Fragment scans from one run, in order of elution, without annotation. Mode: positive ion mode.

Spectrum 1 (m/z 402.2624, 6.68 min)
115.9648	44
133.9786	61
147.0782	54
182.9654	54
184.0855	65
216.1096	51
283.0092	45
284.2694	51
284.8686	51
285.9126	63
295.2058	69
300.9973	45
309.9118	47
320.9036	47
326.8814	49
331.1664	51
354.8757	100
355.8687	47
355.9250	56
357.1613	52
361.2047	45
365.1186	48
366.8738	54
369.8876	53
381.2612	52
400.2205	46
400.2771	56
402.2630	51

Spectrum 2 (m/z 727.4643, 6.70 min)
146.0013	15
149.1321	15
164.0097	16
184.0735	15
260.0550	12
261.0894	13
271.1469	14
271.2452	15
337.2897	11
339.2993	10
363.2897	14
463.3010	17
542.5026	13
545.7802	17
567.7467	16
581.3083	15
585.2545	16
588.2385	11
608.7252	13
619.0555	11
664.4636	10
665.0024	15
672.3513	14
678.9935	10
684.2361	12
706.4128	11
724.5614	12
727.4636	100

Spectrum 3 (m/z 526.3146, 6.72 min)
104.1111	6
106.0503	7
109.1020	7
110.1042	6
124.9404	5
137.1344	5
155.0112	21
162.9486	6
167.1828	5
167.9800	8
173.0223	6
179.1760	5
214.0461	6
242.0409	7
255.0788	6
294.8929	6
303.2978	7
327.3817	7
341.3062	100
342.3082	16
352.8229	5
354.3020	12
394.8212	5
395.4858	6
440.5413	5
465.2492	9
466.2423	7
483.2365	9

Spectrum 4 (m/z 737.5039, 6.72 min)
164.0785	13
195.0546	17
252.1345	20
269.9880	14
278.0359	15
361.2727	15
469.8049	10
481.9476	12
496.7705	21
519.2874	14
528.2601	15
550.4861	11
552.3789	12
557.7663	20
568.2590	12
572.7892	12
575.7842	13
584.4555	13
599.1295	14
606.7382	11
614.2962	17
643.9957	11
661.8089	16
664.7766	11
674.1379	11
711.9777	19
735.3675	14
737.5018	100

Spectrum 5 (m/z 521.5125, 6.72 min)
104.1070	48
106.0512	49
192.1802	44
204.0902	50
212.1461	52
385.7158	49
387.9879	50
392.0343	42
396.4838	59
404.8694	42
424.9765	48
432.4872	46
442.4936	57
442.9883	50
451.4951	100
460.2849	57
463.0140	51
463.3224	43
474.8134	55
477.2580	64
497.4893	46
498.4973	74
498.9860	80
500.4857	43
507.5009	69
507.9977	85
511.8449	43
519.3781	42

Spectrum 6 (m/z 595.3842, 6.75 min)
50.0165	4
211.1472	4
220.9343	5
281.1474	5
290.8909	7
291.2407	5
336.8622	5
357.1463	5
402.8456	5
413.2010	6
434.8869	5
438.1843	6
465.2315	5
466.2525	4
467.2347	6
497.7468	7
502.8214	6
508.0697	5
512.6511	4
512.7999	4
518.2902	5
521.0212	5
526.2880	7
541.3167	4
548.4475	6
568.7667	4
575.8177	5
595.3845	100

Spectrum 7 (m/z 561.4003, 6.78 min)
140.1479	3
176.9691	2
302.9062	3
324.7009	2
370.8949	2
393.2173	2
398.2929	2
402.8376	2
403.7769	3
416.8337	2
424.4829	3
427.1235	2
443.1559	2
451.5068	2
459.3257	2
463.8366	3
469.4814	2
477.2406	4
481.9607	2
482.8350	2
496.8193	2
498.4967	2
500.7740	2
501.2161	2
514.8840	2
518.8521	3
548.6619	2
561.3995	100

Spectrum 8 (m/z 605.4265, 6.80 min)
108.0879	33
120.0856	26
129.1033	26
130.1569	27
134.9987	31
184.0761	27
209.0299	18
289.2267	33
313.7636	23
341.3038	20
342.3046	23
350.8966	31
383.1170	34
393.8885	25
399.2427	25
436.7649	22
451.8368	25
462.8556	20
466.0938	15
468.2920	14
473.8035	17
490.7871	31
500.1518	14
528.8320	22
540.8491	39
562.5425	20
581.3323	16
605.4238	100

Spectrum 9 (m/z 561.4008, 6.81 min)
147.0662	15
150.9727	13
175.0917	13
201.1130	15
292.9038	15
322.7387	18
332.8671	13
361.1214	15
362.9163	12
389.8425	19
394.8647	12
398.4001	15
403.2891	14
415.3358	13
420.8252	13
424.4706	18
442.4923	16
451.4942	15
478.7722	15
478.8027	15
495.2458	15
495.8926	13
496.8148	12
502.8080	14
518.8113	19
528.9601	14
559.8363	17
561.3994	100

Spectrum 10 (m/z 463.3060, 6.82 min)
123.1163	9
136.9318	7
149.0981	7
154.9403	9
162.9384	7
209.0299	9
217.0849	10
228.9182	8
229.0809	8
230.9250	8
236.9672	8
268.1110	9
290.1853	9
293.0060	9
294.3258	7
294.7187	10
296.8716	7
302.1274	9
370.8793	8
390.8963	11
393.0319	8
393.9003	8
398.8452	7
399.0002	8
433.1977	7
437.8344	9
439.1889	11
463.3015	100

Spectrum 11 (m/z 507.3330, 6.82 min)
139.0710	11
159.1175	12
214.9205	12
232.0999	11
256.8874	12
293.2786	12
297.1391	16
306.8538	13
315.2000	14
317.1817	15
339.8861	13
357.3682	18
369.1186	12
370.8779	14
390.3732	17
396.6503	18
397.1776	13
399.8076	17
406.8480	15
414.8532	12
423.9132	13
424.8191	12
439.2139	14
465.3508	15
468.8089	14
479.0640	17
498.7952	15
507.3309	100

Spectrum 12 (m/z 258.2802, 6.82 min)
112.9266	29
119.0888	35
134.9432	31
136.0343	34
143.0228	41
176.9347	26
180.9305	33
186.1014	20
194.9046	25
197.0526	30
198.9197	34
199.9153	28
200.9230	97
201.0001	25
201.9283	34
201.9493	22
210.9130	24
216.9329	92
218.9381	100
219.9385	24
220.9225	25
223.0634	33
234.9435	41
236.9492	33
237.9486	24
242.9293	32
252.1914	26
252.9508	25

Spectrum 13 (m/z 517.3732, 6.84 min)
100.0754	23
137.1344	14
174.9443	14
177.1704	21
195.0018	18
290.3549	18
327.1801	20
331.2062	19
337.0302	17
342.8424	17
345.3357	18
346.8634	19
355.8611	17
380.8416	18
385.2195	19
388.0880	15
399.8394	19
405.7749	20
412.8087	16
413.2698	15
437.8428	19
439.2014	20
453.3949	15
455.9793	17
473.0760	23
475.2090	18
492.8128	16
517.3724	100

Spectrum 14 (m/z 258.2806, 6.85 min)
134.9432	37
142.9680	34
158.9267	27
161.9340	27
162.9486	30
167.0104	38
168.9216	36
187.8812	35
198.9192	90
199.9195	33
201.9408	28
205.1151	44
210.9188	42
212.9207	26
216.9304	47
217.9314	51
218.9237	33
218.9426	49
219.9326	32
219.9681	43
220.9521	41
234.9440	36
235.9451	32
236.9487	100
237.9474	39
248.9371	45
252.9545	72
254.9479	33

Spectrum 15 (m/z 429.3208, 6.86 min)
109.1020	3
112.9910	4
148.0670	4
152.9574	3
156.1416	3
166.0576	3
174.1470	5
274.8989	3
292.3455	3
292.8936	3
297.2793	3
301.2114	3
304.8629	3
305.8366	3
312.9086	5
320.1553	4
324.3247	9
325.3252	3
340.9509	3
343.2663	3
344.8278	3
348.8641	4
369.8952	3
386.1897	3
388.8647	3
401.1458	3
413.3871	4
429.3228	100

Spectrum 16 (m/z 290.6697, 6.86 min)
112.9956	85
136.9294	77
144.9356	72
149.0130	76
158.0323	96
165.0333	90
165.1484	92
171.1248	94
184.0680	85
186.9141	79
189.0478	76
191.9843	82
202.9007	100
205.1065	87
224.8921	80
233.8953	89
242.0956	79
246.1160	82
250.8909	79
250.9477	70
251.8975	83
251.9254	93
252.1345	97
254.9453	85
263.8817	80
268.9491	75
288.9391	87
289.1658	85

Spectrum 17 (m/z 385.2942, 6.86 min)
104.1070	7
119.0845	6
125.0605	6
135.0103	6
184.0729	6
198.9148	7
202.9290	6
203.0255	7
211.0662	6
216.9266	6
217.1143	6
230.9129	6
232.9223	6
235.0289	8
244.8718	7
245.8819	8
254.8890	8
260.9319	7
280.9138	8
282.8987	9
297.1769	6
302.1654	6
323.8480	7
324.3283	11
325.3360	6
338.8485	5
342.8792	6
385.2917	100

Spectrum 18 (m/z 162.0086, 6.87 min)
88.9540	51
97.9880	45
106.9632	45
116.0055	49
120.0790	55
124.9649	47
134.0938	100
135.1042	40
145.0842	29
146.0831	34
154.9081	28
155.9874	30

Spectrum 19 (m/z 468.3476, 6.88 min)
98.9835	50
104.1152	66
127.1457	54
140.9596	64
155.0096	52
167.0027	46
173.0236	100
174.0216	54
215.0343	52
262.0872	43
274.8890	43
290.6839	58
294.3141	47
295.2827	58
296.8716	58
302.1032	67
308.8441	46
310.9057	51
314.3314	44
326.1190	88
339.1656	59
344.2220	44
352.8566	53
361.1441	55
379.8635	44
385.1971	56
403.1880	64
404.9655	62

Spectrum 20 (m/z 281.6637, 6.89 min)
104.1104	63
109.1031	15
112.9910	16
118.9206	14
130.0275	13
131.0018	17
135.8487	16
138.9419	16
151.0191	15
159.0455	16
162.9442	31
167.0448	19
178.0483	17
184.0733	100
192.9566	16
198.9782	18
208.0097	16
208.9148	19
224.9100	17
228.9791	17
236.8845	15
244.9574	14
246.0536	15
254.9866	15
260.9415	17
262.0453	16
269.8866	17
269.9294	16

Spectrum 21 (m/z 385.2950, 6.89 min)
112.9901	8
118.0313	10
171.0597	8
178.9363	11
208.9004	9
211.0315	8
220.9047	9
240.8740	12
242.9107	8
260.9254	9
265.2801	9
267.1744	11
269.9226	11
274.1042	9
274.8890	10
285.1690	9
287.0916	8
291.2542	9
299.0290	8
303.0309	10
315.8929	12
316.2007	10
322.1383	9
322.3812	9
324.3243	13
327.2557	9
334.8781	8
385.2953	100

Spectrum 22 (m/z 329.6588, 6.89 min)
104.1030	48
112.9908	79
159.0522	54
167.0464	49
184.0701	91
189.9821	57
213.0892	43
213.9558	45
214.9263	49
222.9151	47
223.1050	51
224.1068	47
235.1021	47
240.0284	100
240.0964	43
243.0751	53
254.2657	50
262.1871	43
289.1488	43
290.6825	46
291.1625	46
295.2006	66
299.6729	49
304.1926	53
308.9036	44
309.9013	50
310.9357	57
313.9434	43

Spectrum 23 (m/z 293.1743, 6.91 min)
110.9704	20
118.9202	93
120.9354	19
125.0005	27
136.9336	47
146.9262	20
154.9400	100
162.9486	32
172.9515	56
174.9473	26
175.9513	21
177.9500	20
179.0641	22
184.0734	21
190.9615	17
192.9623	18
193.9652	18
198.9345	21
198.9878	23
211.9983	20
222.0302	24
225.8841	22
229.9884	23
240.1240	23
247.1224	21
254.9516	19
260.9222	26
276.8856	19

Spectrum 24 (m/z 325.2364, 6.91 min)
113.9908	54
125.0005	44
131.0029	48
136.9341	45
154.9452	48
163.9765	50
166.0627	44
167.0027	49
180.9545	47
184.0707	89
185.1307	49
186.2345	60
192.9617	50
210.9679	46
216.9266	51
224.1049	69
226.9142	83
228.9574	52
244.9248	100
260.9286	60
263.0999	51
266.9001	55
273.8737	60
276.0914	44
276.9551	44
281.8886	48
302.1378	56
303.1869	45

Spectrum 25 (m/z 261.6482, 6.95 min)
131.0097	18
134.9455	21
135.0033	22
135.0820	19
143.9955	17
152.9476	25
179.0029	24
180.9519	18
181.9519	23
190.9792	23
194.9157	19
196.9465	25
198.0988	16
200.9291	92
202.9262	26
210.9564	27
214.9176	32
218.9418	24
220.9373	18
222.1755	23
224.9489	24
231.9059	20
236.9477	100
237.9485	18
254.9583	37
256.9703	17
257.1522	29
259.9683	26

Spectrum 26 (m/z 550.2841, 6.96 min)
104.1099	19
115.9629	14
172.9547	18
184.0758	100
185.0739	15
256.2785	16
264.2827	13
292.8868	14
312.9040	14
329.1269	14
346.2410	20
361.2765	16
370.8029	19
378.8363	14
415.1816	14
418.8759	14
421.8873	14
442.5025	14
443.2219	39
461.2355	43
462.3034	14
479.2459	43
480.2491	21
504.2771	27
517.2848	16
522.3122	14
532.1368	14
548.3683	17

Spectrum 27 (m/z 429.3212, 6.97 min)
95.0843	3
146.9865	4
193.9167	4
209.0759	4
267.9024	4
274.9088	4
278.9492	3
279.1687	4
281.8920	5
290.7688	3
293.9027	3
310.8971	4
311.2952	14
312.1370	4
312.2980	7
312.9165	5
315.1541	3
331.0649	3
332.8489	4
336.1613	3
337.1764	4
346.3484	3
349.7047	4
350.2780	4
370.8669	4
384.8407	4
393.1976	4
429.3217	100

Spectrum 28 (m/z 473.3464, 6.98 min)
129.0128	30
135.0149	23
179.0695	23
181.0805	20
184.0761	23
201.0650	25
212.0157	28
249.1570	22
288.8917	26
292.8970	25
311.2270	20
312.8618	22
316.9904	22
335.0893	32
337.1871	21
348.9459	22
357.2328	20
361.9880	25
362.7988	34
364.8296	24
369.1645	20
399.1950	24
405.1617	22
414.2611	22
416.2975	27
439.0096	25
459.0229	23
473.3451	100

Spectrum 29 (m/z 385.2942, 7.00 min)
136.9155	10
143.9979	10
147.0420	12
165.9550	8
191.1387	7
205.0865	13
214.9234	11
226.9172	10
236.9580	11
242.9107	10
244.9185	8
269.9160	17
283.1631	11
284.9476	7
294.0630	7
294.1484	9
297.8943	12
309.9573	8
312.9146	8
315.9353	11
324.3277	10
325.2462	8
327.8932	11
328.8941	9
339.8531	15
343.2152	9
383.3106	10
385.2941	100

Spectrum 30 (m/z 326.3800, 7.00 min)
101.0434	18
104.1070	18
162.0201	11
164.9438	15
178.9337	13
181.9680	13
184.0734	19
184.2019	18
185.9060	17
186.2240	58
187.2216	16
198.9092	11
218.8891	15
220.9609	10
236.9152	9
244.9179	20
247.1255	12
251.1085	11
254.9054	18
257.0756	14
260.9160	17
262.9352	14
263.0224	19
281.9521	17
286.3199	18
299.1735	15
313.1786	21
326.3779	100

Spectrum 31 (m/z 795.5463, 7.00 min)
104.1050	9
120.9661	6
177.1062	7
184.0755	21
220.1275	9
236.1224	8
340.8701	11
393.3002	7
592.7069	7
600.7723	6
607.5669	7
614.2468	8
651.7714	8
654.7624	7
661.7884	6
667.4783	7
668.4762	9
674.5203	6
675.6631	9
677.1797	6
679.7405	10
683.8301	7
698.3483	7
701.7762	6
727.5575	5
793.8266	6
793.9276	5
795.5468	100

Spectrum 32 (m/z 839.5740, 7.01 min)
250.9414	24
327.1585	33
532.1965	8
569.8303	23
613.2953	13
618.7188	26
634.7415	10
644.0129	25
645.0567	25
664.4123	9
684.7151	14
696.7504	32
698.7059	14
719.7198	13
724.7634	14
748.7036	36
756.0348	19
793.2380	26
796.3013	25
801.5553	7
802.1583	12
803.0999	8
803.3086	10
803.6188	7
807.4541	15
836.0408	35
837.7623	14
839.5652	100

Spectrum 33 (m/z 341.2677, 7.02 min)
162.0885	41
167.0747	51
181.0323	43
181.0564	42
196.9158	42
210.9650	40
213.9238	50
216.9266	43
218.9126	45
224.9086	100
225.9170	47
232.9284	55
234.9038	53
234.9282	38
242.9265	49
254.9389	42
257.0724	46
262.9320	50
269.1450	43
271.9142	50
274.8989	53
283.1665	69
290.9008	45
291.8965	52
295.1972	42
298.9154	38
299.9210	61
341.2632	55

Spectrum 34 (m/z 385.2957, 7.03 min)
109.1041	26
136.9224	20
172.9442	26
180.9600	19
189.0482	26
201.0848	18
222.9445	19
229.1170	19
230.1605	24
231.9059	22
248.9560	21
251.0738	20
260.9126	24
265.1407	19
278.0359	20
279.1587	20
293.1484	27
297.3690	25
300.9317	19
313.1963	20
314.2044	19
325.1637	23
327.8788	24
331.2352	21
343.8860	21
365.2327	19
370.2206	23
385.2958	100

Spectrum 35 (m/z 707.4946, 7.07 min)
98.9893	2
184.0760	22
259.1795	2
263.1483	2
340.2935	2
374.8609	2
401.3052	2
414.9789	3
416.3706	2
417.0085	2
423.2824	3
479.7394	2
503.2945	3
506.3441	3
508.2806	2
513.3002	2
530.8934	2
544.7764	2
582.1099	2
610.7646	3
621.9556	3
623.7507	3
633.1229	2
642.7740	3
643.9907	2
673.1513	2
686.0594	2
707.4954	100

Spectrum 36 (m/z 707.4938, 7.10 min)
184.0749	100
185.0757	10
186.0797	12
288.9222	13
342.3083	14
378.9060	14
449.1544	9
453.8908	10
458.8438	9
494.6879	7
506.5770	8
524.0921	14
534.7707	9
551.8411	10
572.7558	16
582.6526	9
585.2929	17
591.7625	10
592.2612	11
605.2097	13
614.7599	8
624.6833	10
644.0209	9
646.7815	8
670.7576	10
673.7401	9
685.4496	11
707.4944	87

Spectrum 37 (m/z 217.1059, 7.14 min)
108.0444	41
116.9312	44
131.0872	42
134.9386	100
140.9454	57
146.9793	24
147.0372	38
154.9527	48
166.9795	28
167.0387	28
170.0980	38
173.9796	28
183.9142	33
198.7913	9
200.9465	34
201.9408	11

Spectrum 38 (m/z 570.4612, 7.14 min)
117.9578	21
133.0870	100
134.0845	28
146.9817	23
177.1111	24
222.1369	20
281.0406	22
284.1654	25
290.2091	22
358.3847	30
367.3047	20
368.9657	36
370.8374	28
371.2339	56
373.2404	23
390.8727	21
427.4938	23
433.7837	22
446.8166	31
458.8140	21
462.8256	29
466.7901	23
472.7514	24
477.3145	21
479.9661	29
513.3047	26
518.8022	21
524.3062	21

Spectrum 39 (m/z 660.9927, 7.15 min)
141.9964	72
184.0734	79
206.9290	74
307.2269	79
313.2139	68
320.2693	68
388.2409	67
392.8583	61
404.1769	67
409.8582	81
454.8411	67
473.3097	75
479.8528	72
487.8199	84
504.2862	63
513.8053	100
526.8019	91
527.0349	70
545.8080	61
550.8224	65
551.2475	79
554.7903	72
585.4518	89
587.3265	79
618.2634	65
623.0380	89
639.4382	79
639.8308	65

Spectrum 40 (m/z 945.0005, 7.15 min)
312.1581	100
322.2776	64
328.2321	70
366.1308	77
381.3506	48
517.1400	38
615.1054	70
644.7484	56
645.7494	64
680.7474	56
737.3602	55
763.5942	61
770.6221	73
778.7092	83
780.7098	91
788.4863	45
792.7840	80
807.5955	61
813.6527	69
819.9491	69
826.6817	45
829.1784	88
837.6470	47
841.0142	98
846.9172	78
860.6817	45
878.0743	41
943.4577	45

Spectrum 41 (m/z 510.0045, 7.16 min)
104.1099	100
105.1126	45
133.0849	46
134.0892	39
177.1141	78
223.1109	49
238.9535	39
240.9172	44
283.1833	76
327.2035	98
328.3727	43
338.1894	39
341.3128	63
342.3156	39
371.8767	47
381.2845	47
391.8491	44
400.8549	60
404.7412	58
410.8459	57
415.2505	56
450.2475	47
458.7415	51
464.0723	57
464.8338	47
486.0062	43
507.2715	53
508.3890	81

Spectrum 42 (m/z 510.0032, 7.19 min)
104.1075	85
124.9982	61
133.0876	90
199.0411	63
239.1443	97
294.9339	93
306.0246	88
325.8926	100
336.8622	64
341.2854	72
342.9087	64
376.8865	67
400.8389	72
401.0541	78
401.9873	74
405.8751	96
406.9142	60
419.0755	88
424.8521	74
440.1320	99
442.7537	65
448.3071	61
448.8129	65
448.8424	76
463.8194	83
478.2367	88
481.7379	76
508.2222	72

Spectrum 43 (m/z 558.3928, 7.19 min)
104.1070	64
146.9841	29
158.9669	39
197.1085	21
330.8441	30
334.2556	26
368.8893	20
369.8684	37
396.7890	21
432.8805	24
433.1953	23
436.8564	25
437.2475	22
440.8379	21
443.1810	26
454.8326	41
455.2911	34
458.8055	24
459.1721	32
464.8229	25
467.8743	35
487.3629	26
490.8664	26
499.3141	100
500.3187	94
501.3557	29
502.3128	35
558.3931	44

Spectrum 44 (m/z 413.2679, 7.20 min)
133.0633	47
157.0581	44
160.0376	51
180.9600	47
183.0327	43
184.0761	46
189.0123	40
208.9321	54
214.9292	51
224.9190	42
230.9976	51
241.9067	45
250.9224	53
301.1417	39
303.2111	40
316.8522	100
317.8484	41
318.8545	46
319.2017	65
324.8766	40
337.2000	40
341.1825	45
352.8790	61
359.8593	59
362.2531	39
370.8851	60
371.8837	40
394.8449	42

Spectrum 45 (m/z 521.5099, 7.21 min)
173.0280	36
175.1312	32
183.0084	33
207.0635	31
221.1326	31
292.1176	36
292.1550	39
346.3480	31
347.3513	45
365.3600	42
379.1075	41
397.9911	38
402.7258	31
406.8459	38
416.8418	30
424.8356	35
440.8504	36
442.4906	39
451.4930	43
453.4711	38
460.4951	35
479.1032	30
481.2357	32
489.5005	49
498.5022	30
498.9997	39
507.4984	36
519.3580	100

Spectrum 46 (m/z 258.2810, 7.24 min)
123.0810	22
130.0661	23
133.0472	24
133.1046	19
143.0394	25
158.9292	27
163.1112	18
165.8883	29
169.0329	20
177.8969	30
194.9046	17
196.9102	18
198.9209	100
199.9153	20
200.9269	38
204.9213	31
212.9265	19
214.9263	18
221.9353	24
227.0971	19
230.9300	36
234.9341	27
234.9501	30
236.9513	28
237.1051	30
244.1188	29
254.8786	25
254.9509	24

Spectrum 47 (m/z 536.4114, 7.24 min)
104.1079	100
117.1056	30
134.9934	18
149.1345	22
184.0745	49
185.0847	47
224.1019	26
228.9664	23
304.9567	27
321.9847	25
364.3622	22
376.8517	31
381.2767	23
393.8569	22
394.8607	20
408.8877	20
416.1473	19
425.8248	25
441.1513	19
455.0957	26
462.8555	19
468.8520	29
493.3741	35
498.2176	19
504.3354	25
534.3566	19
534.4087	20
536.4133	58

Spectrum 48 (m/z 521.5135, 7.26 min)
104.1070	46
207.2096	50
229.0176	58
282.2864	42
314.9032	49
319.6677	52
346.8634	54
365.3582	56
366.9195	46
388.8490	48
395.4869	57
406.9222	46
406.9865	50
411.4593	57
428.8115	53
442.4922	82
451.5013	60
452.0060	57
460.4951	49
461.8285	52
480.9869	46
491.1266	52
498.4913	88
499.0264	48
507.4937	100
507.5495	72
509.2097	51
519.2964	54

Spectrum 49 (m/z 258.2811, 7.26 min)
49.9574	5
99.0448	32
120.9967	62
152.9328	38
161.9289	30
183.0731	27
194.9101	36
196.9102	28
198.9196	84
200.9253	76
202.9205	39
212.9178	39
216.9290	57
216.9530	29
217.0615	42
218.9436	80
219.9267	56
227.0971	5
231.9241	41
232.9375	35
234.9442	100
235.9512	49
236.9468	77
237.9455	48
241.0871	37
252.9607	45
255.9600	23
256.3072	25

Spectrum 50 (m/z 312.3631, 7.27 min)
123.0147	31
127.0066	26
158.9267	39
183.0811	31
192.9369	35
210.9332	31
218.8949	24
224.9100	28
225.8901	37
238.8736	27
250.9456	40
252.9093	28
254.8690	46
260.9286	25
261.1312	29
262.9449	39
269.1580	28
269.9258	38
270.9240	30
272.8851	40
278.9060	42
290.9079	41
292.9209	38
294.9168	30
294.9476	25
295.1938	40
307.0037	27
312.3644	100

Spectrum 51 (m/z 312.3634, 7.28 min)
107.9699	24
112.9245	17
118.9390	23
119.0845	28
134.9224	22
140.9076	45
158.9267	14
170.9973	27
187.0610	31
196.9297	16
201.0791	20
215.8890	36
225.8931	27
227.1001	23
234.9404	22
238.1574	26
239.9359	33
240.8771	19
242.9200	18
246.9566	16
251.1148	17
251.1368	17
254.9167	22
272.8963	19
281.8987	35
288.9662	18
309.9083	16
312.3654	100

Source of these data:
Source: Homo sapiens
Acquired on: maXis
Sample: clinical group: cystic fibrosis; extract: ethyl acetate then methanol; material: sputum; method: Bruker maXis qTOF, positive mode, LC-MS/MS
Dataset: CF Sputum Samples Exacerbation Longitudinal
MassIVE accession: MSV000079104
